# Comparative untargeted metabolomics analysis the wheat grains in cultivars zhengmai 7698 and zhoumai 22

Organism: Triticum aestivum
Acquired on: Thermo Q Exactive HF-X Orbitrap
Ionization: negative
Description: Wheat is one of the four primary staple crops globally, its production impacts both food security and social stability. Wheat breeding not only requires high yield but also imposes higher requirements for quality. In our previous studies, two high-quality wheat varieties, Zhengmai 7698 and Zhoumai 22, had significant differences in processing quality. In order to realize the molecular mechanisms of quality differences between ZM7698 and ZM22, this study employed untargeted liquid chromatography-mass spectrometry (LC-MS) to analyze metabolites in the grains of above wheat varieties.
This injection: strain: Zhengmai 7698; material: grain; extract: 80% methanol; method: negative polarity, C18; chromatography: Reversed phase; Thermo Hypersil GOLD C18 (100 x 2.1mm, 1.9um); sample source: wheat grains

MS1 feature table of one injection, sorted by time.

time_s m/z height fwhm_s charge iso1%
2 123.008 4.6e6 3 - -
2 113.023 4.4e6 3 - -
2 108.021 6.2e6 2 - -
2 111.008 4.6e6 3 - -
4 127.003 6.2e6 3 - -
4 129.018 6.2e6 3 - -
21 159.029 5.0e6 1 - -
21 123.008 4.6e6 1 - -
21 157.013 3.3e6 1 - -
21 179.055 2.0e6 10 1 8
21 171.102 1.5e6 11 1 11
21 138.031 1.4e6 10 1 7
21 169.086 1.1e6 11 - -
21 194.043 1.1e6 10 - -
21 141.018 7.7e6 2 - -
21 129.018 5.5e6 1 - -
21 115.003 3.4e6 1 - -
22 131.034 2.6e6 1 - -
22 123.008 4.8e6 4 - -
22 157.086 1.6e6 11 1 8
22 175.024 4.4e6 10 - -
25 129.018 7.4e6 4 - -
25 111.008 5.1e6 5 1 6
25 137.023 4.5e6 5 - -
25 124.015 5.4e6 7 - -
25 113.023 4.7e6 7 - -
25 157.013 4.3e6 9 - -
25 145.013 3.0e6 10 - -
25 142.026 2.5e6 10 - -
25 177.040 2.0e6 11 - -
25 158.021 1.4e6 10 - -
25 178.047 1.4e6 10 - -
25 140.010 1.1e6 10 - -
26 129.018 7.0e6 3 1 6
26 127.003 6.9e6 7 - -
26 108.021 6.8e6 7 - -
26 159.029 6.6e6 9 - -
26 123.008 4.9e6 3 - -
26 176.032 3.0e6 10 1 7
26 153.018 2.8e6 9 - -
26 117.018 2.3e6 11 1 5
26 115.039 1.8e6 7 - -
26 160.037 1.4e6 10 - -
26 136.016 1.3e6 11 - -
26 149.024 1.2e6 21 1 9
28 126.964 1.4e6 10 - -
28 129.018 7.3e6 3 - -
28 111.008 5.2e6 6 - -
28 139.003 4.4e6 11 1 7
28 143.034 2.9e6 12 - -
28 147.029 1.7e6 11 - -
28 174.016 1.4e6 10 1 11
28 169.013 1.2e6 10 - -
28 155.034 1.1e6 11 - -
28 115.075 1.0e6 10 1 8
28 108.021 6.9e6 2 - -
28 127.003 6.7e6 3 - -
28 124.015 5.4e6 2 - -
28 123.008 4.9e6 2 1 8
28 113.023 4.6e6 2 - -
28 115.003 4.1e6 8 - -
28 139.112 2.3e6 7 - -
28 125.995 1.2e6 10 - -
28 112.015 1.1e6 10 - -
30 131.034 2.5e6 1 - -
30 108.021 6.7e6 1 1 9
30 123.008 4.5e6 1 - -
30 113.023 4.2e6 2 - -
30 115.003 3.4e6 1 - -
30 153.019 2.4e6 1 - -
31 204.967 8.0e6 1 - -
31 161.081 5.9e6 1 - -
31 117.055 5.7e6 2 - -
31 218.982 5.6e6 1 - -
31 163.061 5.5e6 1 - -
31 180.899 4.9e6 3 - -
31 131.071 4.8e6 2 - -
31 125.023 4.5e6 19 - -
31 131.034 4.4e6 2 - -
31 119.034 4.1e6 2 - -
31 181.071 3.8e6 1 - -
31 115.039 3.7e6 5 - -
31 159.066 3.5e6 2 - -
31 145.050 3.3e6 2 - -
31 173.082 3.3e6 1 - -
31 129.055 3.1e6 11 - -
31 203.092 2.9e6 1 - -
31 151.060 2.7e6 2 - -
31 145.086 2.7e6 2 - -
31 232.998 2.7e6 1 - -
31 187.097 2.5e6 1 - -
31 127.039 2.2e6 11 - -
31 188.949 2.2e6 1 - -
31 142.996 2.1e6 2 - -
31 143.070 2.1e6 11 - -
31 123.044 2.1e6 11 - -
31 185.081 2.1e6 2 - -
31 157.011 2.1e6 2 - -
31 171.066 2.0e6 2 - -
31 159.102 1.9e6 2 - -
31 125.060 1.9e6 11 - -
31 310.858 1.8e6 2 - -
31 201.077 1.6e6 2 - -
31 157.050 1.6e6 2 - -
31 141.055 1.6e6 11 - -
31 139.039 1.6e6 12 - -
31 137.060 1.5e6 11 - -
31 111.044 1.4e6 11 - -
31 165.040 1.4e6 2 - -
31 201.113 1.4e6 2 - -
31 109.028 1.4e6 14 - -
31 201.038 1.4e6 1 - -
31 153.055 1.4e6 11 - -
31 167.034 1.3e6 21 - -
31 199.097 1.3e6 2 - -
31 155.070 1.2e6 11 - -
31 334.926 1.2e6 1 - -
31 308.865 1.2e6 1 - -
31 171.029 1.2e6 11 - -
31 173.045 1.1e6 2 - -
31 272.955 1.1e6 1 - -
31 167.071 1.1e6 11 - -
31 336.859 1.1e6 2 - -
31 183.066 1.1e6 11 - -
31 348.941 1.1e6 1 - -
31 139.075 1.1e6 11 - -
31 258.916 4.6e6 3 - -
31 151.039 4.1e6 17 1 7
31 231.932 3.8e6 6 - -
31 388.875 3.2e6 3 1 9
31 326.904 2.2e6 3 - -
31 181.050 2.2e6 3 - -
31 188.933 2.1e6 3 - -
31 240.911 1.7e6 4 - -
31 134.046 1.6e6 13 - -
31 450.845 1.5e6 3 - -
31 182.896 1.4e6 3 - -
31 209.066 1.2e6 2 - -
31 161.948 1.1e6 2 - -
31 193.035 1.0e6 7 - -
32 152.978 3.3e6 3 - -
32 132.981 3.2e6 2 - -
32 146.997 2.4e6 2 - -
32 394.892 1.3e6 3 - -
32 372.902 7.4e6 2 1 8
32 115.920 5.0e6 4 1 4
32 440.889 4.1e6 2 - -
32 178.948 4.0e6 3 - -
32 206.972 3.9e6 32 - -
32 288.937 3.7e6 2 1 16
32 434.872 3.7e6 2 - -
32 378.919 3.2e6 2 - -
32 166.924 3.1e6 3 - -
32 150.982 2.6e6 3 - -
32 256.955 2.5e6 9 - -
32 502.860 2.4e6 2 - -
32 294.886 2.4e6 2 - -
32 248.961 2.0e6 3 - -
32 508.877 1.9e6 2 - -
32 228.960 1.8e6 3 - -
32 308.907 1.7e6 2 - -
32 456.862 1.6e6 2 - -
32 230.956 1.4e6 8 - -
32 226.966 1.4e6 3 - -
32 118.965 1.4e6 3 - -
32 232.915 1.3e6 3 - -
32 192.993 1.3e6 2 - -
32 570.847 1.3e6 2 - -
32 246.886 1.3e6 2 - -
32 173.926 1.1e6 4 - -
32 446.907 1.0e6 2 - -
34 137.023 7.1e6 12 1 8
34 207.931 6.8e6 5 - -
34 221.947 4.1e6 4 - -
34 117.928 2.5e6 4 - -
34 122.032 2.2e6 52 - -
34 122.024 1.7e6 16 - -
34 239.903 1.7e6 4 - -
34 225.897 1.2e6 4 - -
34 285.909 1.1e6 6 - -
34 215.868 1.1e6 3 - -
41 146.938 2.8e6 2 1 3
41 162.838 3.7e6 10 - -
43 198.936 6.0e6 35 - -
43 137.023 5.6e6 6 - -
43 160.841 4.0e6 13 - -
43 146.938 2.5e6 5 - -
44 141.018 2.0e6 6 - -
46 162.838 3.9e6 5 - -
50 141.018 1.7e6 9 - -
50 137.023 5.0e6 4 - -
51 162.838 6.0e6 4 - -
51 146.938 3.4e6 6 - -
53 160.841 7.9e6 16 - -
53 162.838 7.3e6 6 - -
53 123.945 1.2e6 34 - -
54 137.023 4.7e6 23 - -
56 114.951 1.2e6 34 - -
57 128.959 2.1e6 22 - -
58 116.927 4.3e6 10 - -
